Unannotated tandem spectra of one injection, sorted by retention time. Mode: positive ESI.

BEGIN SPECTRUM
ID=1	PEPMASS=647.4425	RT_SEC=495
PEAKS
133.099=7
140.984=8
165.121=7
186.025=6
193.049=8
217.055=6
237.186=6
269.228=6
307.223=22
308.226=19
343.194=100
344.202=15
345.195=7
353.061=6
361.202=28
362.205=14
363.251=9
365.180=6
400.162=6
403.237=6
415.288=7
495.273=7
519.245=7
541.218=14
542.228=8
548.281=6
600.452=7
644.436=7
END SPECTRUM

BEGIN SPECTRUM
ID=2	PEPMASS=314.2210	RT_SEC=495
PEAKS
180.108=9
191.180=5
199.067=6
201.090=5
215.101=5
216.065=5
221.112=5
225.122=5
229.086=11
230.112=12
236.094=12
237.097=5
238.138=6
249.072=7
251.116=100
252.118=8
252.159=5
259.115=8
259.161=8
260.122=12
263.129=8
264.109=9
265.164=6
267.133=8
272.170=11
273.108=15
289.127=8
303.127=13
END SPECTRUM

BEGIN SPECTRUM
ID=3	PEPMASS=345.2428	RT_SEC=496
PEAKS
91.064=18
117.073=24
131.087=18
132.999=19
133.101=18
138.914=20
143.083=41
148.995=18
159.122=23
161.081=19
185.141=26
189.124=24
189.163=18
194.133=25
202.103=20
203.173=24
213.123=33
214.109=20
234.134=19
241.228=21
244.226=19
249.184=18
254.155=20
255.215=18
287.235=30
301.215=47
304.715=19
343.193=100
END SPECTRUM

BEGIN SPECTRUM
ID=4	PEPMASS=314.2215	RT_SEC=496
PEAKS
123.126=5
223.102=5
223.126=6
229.127=7
230.079=5
230.109=8
237.101=8
242.111=9
243.102=8
244.107=11
245.144=5
249.079=5
250.106=5
251.117=100
252.119=23
252.156=10
257.088=5
260.123=13
264.112=6
265.112=5
265.162=5
272.174=5
279.171=5
289.126=14
293.197=8
296.300=5
303.125=17
304.133=6
END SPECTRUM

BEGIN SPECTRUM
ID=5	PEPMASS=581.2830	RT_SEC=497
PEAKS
103.073=9
200.018=8
226.952=17
254.139=12
301.175=9
307.224=13
308.229=9
329.207=9
346.169=9
409.243=9
419.322=9
447.073=9
452.212=11
453.226=21
454.244=9
465.187=12
466.193=10
467.244=9
477.139=10
477.235=9
479.213=12
499.398=11
536.246=12
552.287=12
553.244=18
553.279=11
554.284=12
581.275=100
END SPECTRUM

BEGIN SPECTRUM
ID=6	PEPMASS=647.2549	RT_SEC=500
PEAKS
307.225=37
343.192=13
354.108=16
430.769=14
443.221=22
465.230=13
487.207=17
493.254=15
494.268=14
497.184=15
499.245=18
500.249=19
501.249=13
515.239=25
516.239=16
521.250=100
522.251=17
523.261=14
543.236=40
544.232=21
571.221=15
572.228=16
589.223=30
603.251=35
604.249=16
625.261=13
629.237=17
645.492=15
END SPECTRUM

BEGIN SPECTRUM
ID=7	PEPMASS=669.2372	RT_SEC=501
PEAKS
148.958=11
169.155=12
197.108=11
219.099=10
245.160=11
307.176=11
307.223=100
308.227=26
308.331=12
320.110=14
327.147=10
337.206=12
341.242=12
345.237=21
350.276=12
382.195=12
387.242=19
393.203=12
434.241=11
493.205=14
521.263=11
528.839=12
537.223=26
543.763=13
552.758=11
565.211=15
593.202=11
669.234=31
END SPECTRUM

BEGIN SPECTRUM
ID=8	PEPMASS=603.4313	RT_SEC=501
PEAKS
118.081=6
121.107=4
173.034=4
215.144=5
248.120=4
272.102=4
307.221=7
319.193=15
323.201=6
325.210=100
326.215=18
337.203=34
338.203=15
339.204=6
341.197=5
481.384=8
490.327=5
500.216=15
501.226=7
506.434=4
522.226=8
528.209=4
529.221=7
530.229=4
545.223=6
564.452=5
587.277=5
601.335=12
END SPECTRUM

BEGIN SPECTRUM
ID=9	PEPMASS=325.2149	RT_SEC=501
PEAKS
95.082=31
123.116=28
133.102=28
139.111=31
142.944=31
151.105=33
156.141=36
163.108=44
180.105=29
198.189=29
211.059=28
218.200=41
219.200=30
239.145=34
247.234=28
249.150=37
264.183=30
277.212=100
278.221=34
282.199=28
285.283=28
287.202=40
289.361=34
294.277=46
305.149=30
306.184=34
323.194=69
323.311=73
END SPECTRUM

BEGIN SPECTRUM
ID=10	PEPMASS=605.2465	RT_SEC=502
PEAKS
226.965=14
284.167=13
295.135=14
307.221=22
319.191=29
323.196=13
325.209=100
326.213=37
337.200=25
472.225=14
473.240=21
485.228=15
486.202=23
489.225=13
498.201=28
499.208=18
500.219=31
501.221=34
515.228=19
527.202=21
529.215=29
530.211=15
531.223=39
532.207=19
550.235=15
591.244=18
603.218=68
603.411=44
END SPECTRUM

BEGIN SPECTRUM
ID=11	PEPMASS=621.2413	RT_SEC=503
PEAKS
343.194=19
445.194=16
465.227=22
466.232=33
472.224=27
473.229=18
474.239=68
475.247=21
490.234=24
493.259=15
494.254=15
499.207=18
500.220=20
503.246=29
519.225=19
521.259=37
522.258=16
524.241=14
534.232=21
536.241=20
537.250=35
538.255=53
547.235=18
549.233=21
565.244=50
619.216=21
619.380=14
621.236=100
END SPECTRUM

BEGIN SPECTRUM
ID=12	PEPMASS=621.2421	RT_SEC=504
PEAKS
307.223=8
451.214=5
466.240=7
471.208=7
473.228=5
474.240=16
475.243=16
477.227=5
485.197=5
486.198=7
489.223=5
491.241=5
492.236=7
493.253=8
500.218=8
503.249=5
521.255=5
523.246=6
532.212=7
533.208=9
534.221=5
535.230=5
536.234=5
538.259=22
565.250=8
566.246=7
619.217=18
621.234=100
END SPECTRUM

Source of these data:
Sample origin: Cyanobacteria
Instrument: maXis
Preparation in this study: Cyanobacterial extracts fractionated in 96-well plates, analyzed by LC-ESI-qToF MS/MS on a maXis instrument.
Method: LC-ESI-qToF MS/MS, maXis
Title: Cyanobacteria
